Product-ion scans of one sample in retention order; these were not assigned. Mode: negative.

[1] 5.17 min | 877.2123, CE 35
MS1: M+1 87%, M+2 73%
mz,intensity
91.0214,45
91.8886,13
93.9872,10
95.8641,12
119.9791,13
165.0399,44
183.8502,19
223.0273,100
224.0274,35
225.0246,48
239.0584,28
325.7169,20
372.8567,24
396.3258,26
414.3418,23
519.3338,24
715.0535,24
733.2081,27

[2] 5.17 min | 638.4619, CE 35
mz,intensity
100.9332,92
104.0051,81
115.1226,84
138.0383,79
138.0460,76
207.0428,86
356.1710,82
369.1694,82
542.9480,94
591.4630,87
606.8269,100

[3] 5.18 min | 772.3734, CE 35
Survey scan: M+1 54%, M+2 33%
mz,intensity
89.0320,13
93.1109,15
95.8846,15
98.0329,13
100.9330,81
115.9199,43
125.0293,22
125.0344,20
129.0401,20
132.9229,18
158.9747,100
243.2027,29
250.8329,28
348.3002,32
368.1797,29
462.2853,92
594.3812,77
726.4776,72

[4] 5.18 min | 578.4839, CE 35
mz,intensity
142.8168,7
171.0018,7
281.2472,56
282.2507,59
283.2542,6
295.2266,100
296.2297,99
434.1091,6
532.4409,9
578.4832,55

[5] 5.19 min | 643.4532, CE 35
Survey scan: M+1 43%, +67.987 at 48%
mz,intensity
81.0781,7
124.0559,6
198.1898,6
205.9804,6
211.1332,7
281.2474,59
293.2110,24
306.1732,6
311.2214,30
465.2753,10
482.5074,7
507.3179,9
575.4666,24
597.3695,11
643.4534,100

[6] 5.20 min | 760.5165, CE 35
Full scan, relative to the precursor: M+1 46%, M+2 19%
mz,intensity
104.0819,12
105.0491,11
109.0131,11
109.9299,11
133.1042,13
149.0238,15
160.8663,17
161.8728,15
182.8997,16
187.1556,17
216.7697,17
259.3116,17
281.2469,100
293.2105,58
311.2213,43
396.8086,19
575.4662,88

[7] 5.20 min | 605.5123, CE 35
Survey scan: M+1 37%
mz,intensity
100.9330,49
115.9201,24
124.9783,9
128.9904,8
158.9745,52
194.1535,8
234.8443,8
279.2313,11
281.2473,99
297.2406,13
307.2628,24
323.2577,49
341.2678,14
346.7339,9
393.3515,8
418.3073,10
540.9982,8
605.5131,100

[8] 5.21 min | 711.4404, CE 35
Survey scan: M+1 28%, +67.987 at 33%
mz,intensity
88.0790,21
107.9189,20
107.9237,27
112.9817,22
112.9857,95
119.9350,23
124.9635,22
125.0069,28
173.2165,23
264.1554,25
279.8567,28
281.2489,28
326.8209,24
341.2595,23
401.8437,26
442.4640,25
643.4595,100

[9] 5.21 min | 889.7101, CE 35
mz,intensity
107.0991,5
109.8423,4
156.0366,6
166.8006,7
168.0420,46
171.1021,9
279.2318,11
281.2466,35
295.2265,9
311.2209,23
370.1678,8
411.1526,8
607.4529,16
699.5056,59
704.8376,8
740.2767,10
811.6301,60
829.6413,100
889.7088,55

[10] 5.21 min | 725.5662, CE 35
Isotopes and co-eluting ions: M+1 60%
mz,intensity
127.0355,33
189.9414,33
230.9611,37
362.3895,35
414.6978,37
424.5014,42
446.3780,100
456.0069,35
554.9560,38

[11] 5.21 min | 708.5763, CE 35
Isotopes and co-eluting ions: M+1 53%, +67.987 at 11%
mz,intensity
107.9884,40
144.0178,39
205.0782,37
281.2487,100
309.1254,42
346.9097,38
349.8985,38
350.8712,35
392.2866,58
516.9623,45

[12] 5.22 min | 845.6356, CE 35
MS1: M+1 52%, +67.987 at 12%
mz,intensity
120.8833,3
124.8713,3
165.8459,4
166.8595,4
168.0421,11
297.8293,4
317.1395,5
346.7291,5
373.3900,5
414.8520,5
614.1766,5
772.4321,5
785.6151,100

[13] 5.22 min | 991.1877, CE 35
mz,intensity
124.8429,60
158.9744,63
161.0818,63
173.0155,74
178.7993,69
197.7693,79
513.8651,100
557.5306,92

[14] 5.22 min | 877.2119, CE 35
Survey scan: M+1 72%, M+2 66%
mz,intensity
91.0215,30
153.0803,22
165.0401,42
199.7993,27
223.0272,100
224.0273,47
239.0582,28
253.1318,30
258.8431,29
268.9727,30
286.1208,31
329.0855,27
505.6501,28
538.5162,34
555.1400,30
590.9486,28
833.5793,76

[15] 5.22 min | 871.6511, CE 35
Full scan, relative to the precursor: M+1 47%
mz,intensity
168.0419,19
174.9425,6
205.2327,6
223.0079,8
234.9406,7
238.7604,7
276.7982,7
421.4753,10
481.8562,9
638.0447,8
782.3611,8
811.6306,100
867.1861,8

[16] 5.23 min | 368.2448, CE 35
mz,intensity
102.0923,10
107.1020,12
156.9979,15
174.9689,9
177.0208,10
181.0345,13
199.0445,27
217.9375,9
224.0760,51
251.9986,14
268.0661,14
296.0969,54
324.0917,100
333.8629,11
340.7988,12
344.0721,9

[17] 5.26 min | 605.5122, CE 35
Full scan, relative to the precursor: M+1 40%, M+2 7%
mz,intensity
89.8915,9
100.9331,52
115.9201,39
134.9259,9
158.9746,51
167.8024,9
279.2326,10
281.2474,91
295.2261,10
297.2419,37
307.2632,48
309.2783,15
323.2579,54
329.2851,10
341.2686,14
559.4711,12
605.5135,100

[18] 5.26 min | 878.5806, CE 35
mz,intensity
91.0214,13
101.9344,6
104.9372,7
107.1078,8
124.9272,9
127.1294,9
134.0801,9
165.0396,24
173.1658,10
180.7827,10
198.2039,11
223.0273,68
239.0583,17
281.2475,20
354.2216,13
461.5209,12
526.7267,12
764.1256,15
832.5771,100

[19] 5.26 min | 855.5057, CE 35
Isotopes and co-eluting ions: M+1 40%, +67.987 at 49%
mz,intensity
102.0561,24
112.9850,100
139.8477,36
295.7350,37
338.8901,49
369.3417,46
553.4620,57
846.6309,45

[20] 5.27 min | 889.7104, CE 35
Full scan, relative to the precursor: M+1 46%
mz,intensity
96.8610,6
142.9872,10
165.8316,12
168.0424,15
228.8897,10
279.2313,14
281.2470,43
293.2106,16
295.2253,23
311.2214,40
336.7254,10
481.9896,12
577.4803,16
607.4559,35
699.5062,42
807.4830,11
811.6277,25
829.6409,56
889.7106,100

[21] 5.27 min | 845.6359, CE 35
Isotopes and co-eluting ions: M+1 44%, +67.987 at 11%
mz,intensity
95.9417,3
97.8736,3
102.9562,4
105.8726,3
128.1123,4
140.9599,3
147.1712,4
152.8576,4
168.0422,10
205.1523,4
253.2161,6
367.7101,5
416.6778,5
496.2826,5
647.8931,5
663.4496,11
734.2829,6
785.6148,100
811.7979,6
837.1393,6

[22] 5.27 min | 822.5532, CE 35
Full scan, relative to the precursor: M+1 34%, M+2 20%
mz,intensity
100.9329,73
107.1142,21
112.9842,19
115.9198,49
135.1077,19
147.1699,20
148.8871,21
158.9744,100
171.8305,22
186.0454,24
219.8870,24
238.9031,26
253.9509,25
260.8697,29
424.1408,31
650.7115,32
705.7696,32

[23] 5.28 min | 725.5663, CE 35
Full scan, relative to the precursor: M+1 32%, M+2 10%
mz,intensity
117.4529,7
167.2195,8
173.4071,100
179.5828,8
183.7485,9
262.4794,6
333.5790,7
446.3780,31
448.7496,8
548.2368,7

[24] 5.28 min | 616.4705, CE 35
mz,intensity
78.9585,12
152.0769,3
218.1075,4
336.1733,4
375.2382,13
398.1898,4
460.0154,4
462.2850,13
480.2958,100
552.3353,4
554.3098,5
570.3455,72
580.4985,5
616.4689,42

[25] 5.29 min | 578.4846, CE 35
mz,intensity
193.8349,6
266.0153,6
279.2317,8
280.2347,18
281.2476,38
282.2506,46
295.2263,75
296.2298,100
328.2230,6
338.2577,6
467.8251,5
532.4438,20
548.0439,5
578.4845,30

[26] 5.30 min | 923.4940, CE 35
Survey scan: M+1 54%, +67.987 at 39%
mz,intensity
94.1199,23
107.0516,28
107.1063,28
112.9850,100
148.8485,52
156.8722,51
175.0011,40
238.2751,48
248.9580,53
255.2230,51
277.0505,41
312.0434,61
315.8602,54
327.7609,53
359.4403,48
366.6834,44
472.1389,50
612.3365,49
644.8596,50
714.3566,47

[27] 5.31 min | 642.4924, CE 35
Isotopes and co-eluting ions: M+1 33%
mz,intensity
97.0242,19
125.0315,23
358.4230,20
463.0089,21
464.2753,61
478.9499,20
506.3207,70
596.3715,100

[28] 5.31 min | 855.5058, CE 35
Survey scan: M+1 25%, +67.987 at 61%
mz,intensity
107.1256,23
112.9849,100
131.9112,27
138.0654,27
181.1866,29
197.2396,29
232.9768,36
235.9586,28
301.3568,30
306.2534,37
310.2221,42
336.8116,35
500.4677,40
659.5090,55
685.8039,40
719.3760,38

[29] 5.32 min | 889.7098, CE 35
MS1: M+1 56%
mz,intensity
98.8531,6
131.0974,11
131.8402,8
171.1017,20
179.9095,11
281.2467,52
287.6817,15
291.0352,12
293.2102,14
295.2258,25
297.2428,15
311.2211,41
404.2574,13
537.0413,15
577.4820,16
607.4553,37
829.6366,19
889.7084,100

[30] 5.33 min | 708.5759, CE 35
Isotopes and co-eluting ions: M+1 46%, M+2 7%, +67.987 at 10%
mz,intensity
106.9970,16
191.2084,14
281.2492,100
345.0755,16
361.6565,15
374.3105,16
467.1624,20
652.5401,16

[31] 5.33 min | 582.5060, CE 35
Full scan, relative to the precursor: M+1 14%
mz,intensity
125.9692,8
174.9546,12
193.0298,9
242.9413,10
274.8867,12
281.2473,15
282.2505,53
283.2536,39
284.2568,19
297.2402,11
298.2456,40
299.2485,49
299.2667,9
300.2516,15
310.6916,10
480.9008,11
483.3003,10
582.5072,100

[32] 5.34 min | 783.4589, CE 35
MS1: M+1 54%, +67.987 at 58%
mz,intensity
112.9849,35
115.0950,7
134.0758,9
174.1224,11
232.8510,11
243.1848,14
281.2471,80
297.2416,43
341.3868,15
579.4951,20
601.4770,26
647.4843,100

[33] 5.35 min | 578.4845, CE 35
mz,intensity
105.9100,11
252.2048,12
253.2162,25
254.2201,14
279.2317,56
280.2354,47
281.2477,50
281.8713,12
282.2506,50
295.2268,55
296.2296,62
392.0524,11
464.4597,13
495.1029,12
532.4432,100
578.4835,41

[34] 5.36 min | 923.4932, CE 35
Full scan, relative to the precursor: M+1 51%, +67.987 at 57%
mz,intensity
107.0300,54
112.9851,60
124.8378,57
174.1012,72
187.8921,84
240.0450,82
248.9601,100
254.7764,86
272.1854,88
318.7271,85
503.1906,97

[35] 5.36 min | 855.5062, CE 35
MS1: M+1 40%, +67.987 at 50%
mz,intensity
101.0548,25
103.9522,34
107.0669,33
112.9850,100
124.8788,38
142.1582,41
180.9041,46
348.9061,52
484.2029,49
540.0111,50
659.5113,59
733.5016,48
796.0627,52
827.4069,59

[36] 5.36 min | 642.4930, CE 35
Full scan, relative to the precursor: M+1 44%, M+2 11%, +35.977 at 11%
mz,intensity
92.0266,21
107.0045,21
203.8336,18
215.8759,20
276.1835,19
294.2031,23
294.2419,18
336.3720,21
463.2724,19
464.2742,61
506.3206,88
596.3704,100

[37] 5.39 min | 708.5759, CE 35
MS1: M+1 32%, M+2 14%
mz,intensity
98.9789,34
195.9540,32
250.7590,39
275.3072,43
281.2495,100
327.0370,36
526.7334,36
593.2580,42

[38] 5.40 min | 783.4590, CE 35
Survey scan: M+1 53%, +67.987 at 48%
mz,intensity
112.9849,29
136.1622,18
140.0497,17
140.1822,16
153.0120,20
177.7819,18
180.8579,19
281.2467,54
297.2418,57
500.0978,25
601.4823,25
633.2897,24
647.3358,49
647.4847,100
675.5472,25

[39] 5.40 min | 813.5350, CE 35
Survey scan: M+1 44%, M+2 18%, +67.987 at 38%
mz,intensity
112.9849,100
163.1863,59
198.8635,54
199.9543,63
248.1788,66
301.1907,63
624.0200,65
685.5267,73

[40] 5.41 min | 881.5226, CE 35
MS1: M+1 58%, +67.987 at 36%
mz,intensity
96.9736,51
112.9848,100
198.7853,72
265.7905,84
604.0200,97
743.2208,96

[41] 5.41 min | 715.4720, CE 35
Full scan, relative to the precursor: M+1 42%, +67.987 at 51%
mz,intensity
112.9857,60
124.8794,13
176.9897,13
200.8554,12
242.2565,13
281.2493,51
291.7934,11
297.2439,77
322.1411,14
533.7652,13
579.5011,17
647.4894,100

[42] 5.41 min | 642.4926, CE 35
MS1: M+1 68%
mz,intensity
199.9886,21
268.7406,23
312.9434,25
463.2713,23
464.2739,76
506.3215,56
596.3701,100

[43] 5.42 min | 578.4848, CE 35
mz,intensity
86.1104,13
87.9951,12
252.2036,17
253.2161,79
254.2189,43
277.2161,31
278.2192,32
279.2319,51
280.2352,46
281.2472,64
282.2509,50
295.2262,54
296.2298,41
516.2590,13
532.4433,100
578.4830,53

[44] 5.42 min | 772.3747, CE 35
mz,intensity
85.8913,10
100.9329,31
102.8503,11
105.9082,8
115.9198,22
125.9871,11
158.9746,63
172.0832,15
286.2172,14
291.0139,13
455.7617,15
462.2841,73
594.3806,100
722.3231,18
726.4794,86

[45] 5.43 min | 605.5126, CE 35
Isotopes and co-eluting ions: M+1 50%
mz,intensity
100.9331,45
115.9201,28
158.9746,35
211.0229,9
281.2473,81
295.2263,42
307.2623,15
309.2786,72
323.2581,36
423.2119,10
469.2790,10
605.5135,100

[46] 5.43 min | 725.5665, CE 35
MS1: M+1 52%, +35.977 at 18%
mz,intensity
87.1077,47
105.1384,44
124.8990,42
200.2441,40
427.3417,51
446.3784,100
511.7618,40
561.9855,43
632.8848,49
650.0529,52

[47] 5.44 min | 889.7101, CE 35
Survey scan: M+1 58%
mz,intensity
95.1023,5
106.9297,6
107.1246,10
109.0822,6
116.9548,5
124.9517,9
164.8660,8
166.0065,7
277.2166,11
281.2470,36
293.2089,9
295.2271,16
311.2216,27
505.2746,11
557.4509,12
607.4554,24
705.6979,11
869.4579,11
889.7104,100

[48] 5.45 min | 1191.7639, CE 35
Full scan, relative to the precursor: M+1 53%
mz,intensity
122.0874,10
130.9144,11
185.9311,13
221.1541,26
301.0651,16
337.1508,16
451.0980,18
483.0551,18
607.3984,20
893.2870,17
915.5940,100
969.6047,48
1135.7087,18

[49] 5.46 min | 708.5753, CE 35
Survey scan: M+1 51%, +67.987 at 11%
mz,intensity
84.1171,59
108.9564,51
140.9806,51
195.9403,53
199.9414,49
248.9578,53
281.2488,100
322.8672,55
356.4415,61
381.1768,58
439.6662,59
626.1963,57

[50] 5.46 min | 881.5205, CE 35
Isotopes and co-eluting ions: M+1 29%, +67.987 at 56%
mz,intensity
94.0131,21
107.0294,36
112.9848,100
115.0565,30
124.8411,32
125.0044,29
156.0593,39
206.0149,50
225.7654,40
251.9351,39
347.8406,48
427.6951,45
832.4542,50

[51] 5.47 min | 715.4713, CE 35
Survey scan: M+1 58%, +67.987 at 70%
mz,intensity
112.9858,49
153.9683,28
190.0660,27
201.0454,28
236.1864,29
251.1342,26
274.2513,30
281.2492,88
297.2440,77
402.3171,31
493.4414,30
573.5551,31
611.4402,32
647.4887,100

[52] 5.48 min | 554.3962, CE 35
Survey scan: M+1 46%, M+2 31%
mz,intensity
199.9783,90
241.8768,83
246.2645,100
365.0580,95

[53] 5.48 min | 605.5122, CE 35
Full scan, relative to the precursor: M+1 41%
mz,intensity
100.9330,51
115.9202,23
158.9748,30
161.9429,7
163.0471,7
253.0893,7
281.2475,48
295.2267,21
297.2422,30
307.2456,7
307.2630,39
309.2785,43
323.2581,21
331.9261,8
442.1702,8
559.4648,10
605.5135,100

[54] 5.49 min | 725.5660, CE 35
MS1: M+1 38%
mz,intensity
87.9848,27
142.9346,29
178.2181,29
246.0770,29
291.1915,36
313.7502,31
324.9343,35
358.1671,28
410.8174,28
446.3782,100
470.5043,33
590.7534,32
674.2880,34

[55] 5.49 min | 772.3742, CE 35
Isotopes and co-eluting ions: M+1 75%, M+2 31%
mz,intensity
100.9329,46
100.9362,8
115.9202,30
124.1060,10
158.9745,53
228.1299,13
241.2139,14
255.0096,13
268.0498,16
279.9955,14
351.3237,15
432.1718,16
462.2844,100
594.3815,77
726.4797,73

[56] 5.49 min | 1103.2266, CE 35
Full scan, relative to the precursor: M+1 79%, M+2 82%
mz,intensity
107.0990,64
107.1027,71
187.9998,78
201.9855,100
305.1846,98
429.7075,97
446.6891,98

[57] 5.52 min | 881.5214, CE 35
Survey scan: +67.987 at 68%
mz,intensity
109.8762,48
169.8535,67
179.7827,71
194.0154,70
211.8862,63
317.1662,81
367.2221,80
398.1361,71
499.3482,100
592.9340,87

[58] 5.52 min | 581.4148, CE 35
mz,intensity
95.9813,19
107.1302,18
112.9850,26
118.0437,21
133.0864,20
143.0101,20
211.8568,22
257.2264,23
279.2314,92
281.2475,59
282.2507,100
283.2538,50
297.2411,24
298.2457,99
299.2481,56
301.2161,45
400.8202,18
426.1311,22
438.2025,21
446.4612,19
531.2991,19
535.4919,21

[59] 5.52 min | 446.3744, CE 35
mz,intensity
67.0060,2
68.9952,3
72.9606,2
112.9848,8
163.0755,15
322.3942,3
446.3745,100

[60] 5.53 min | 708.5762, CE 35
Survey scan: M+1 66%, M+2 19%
mz,intensity
90.0504,27
106.0630,27
107.1391,28
281.2495,100
311.6905,27
333.2380,32
380.4268,29

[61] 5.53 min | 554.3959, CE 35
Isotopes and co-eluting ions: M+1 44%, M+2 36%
mz,intensity
86.8640,88
163.1379,86
225.1457,93
403.7299,100
535.5748,95

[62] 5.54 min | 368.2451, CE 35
mz,intensity
88.0101,9
89.8663,8
101.0272,8
131.9168,8
181.0338,10
183.0500,13
199.0447,14
224.0760,48
248.2450,8
254.8431,9
264.0340,9
266.0144,12
284.7079,9
296.0968,66
314.1522,9
324.0917,100
353.2380,9

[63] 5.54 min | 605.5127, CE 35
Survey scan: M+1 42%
mz,intensity
80.8892,10
100.9330,72
115.9200,27
124.9902,11
158.9747,71
279.2302,12
281.2471,43
295.2261,20
297.2422,35
305.2471,15
307.2627,58
309.2790,57
323.2573,26
375.0423,13
605.5128,100

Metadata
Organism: Homo sapiens
Acquired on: Obitrap ID-X Tribrid
This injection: method: HILIC, negative ESI, metabolomics; decomposition stage: Skeletonised; material: tibial bone; time: 872 days post-mortem; clinical group: deceased body donor
Study: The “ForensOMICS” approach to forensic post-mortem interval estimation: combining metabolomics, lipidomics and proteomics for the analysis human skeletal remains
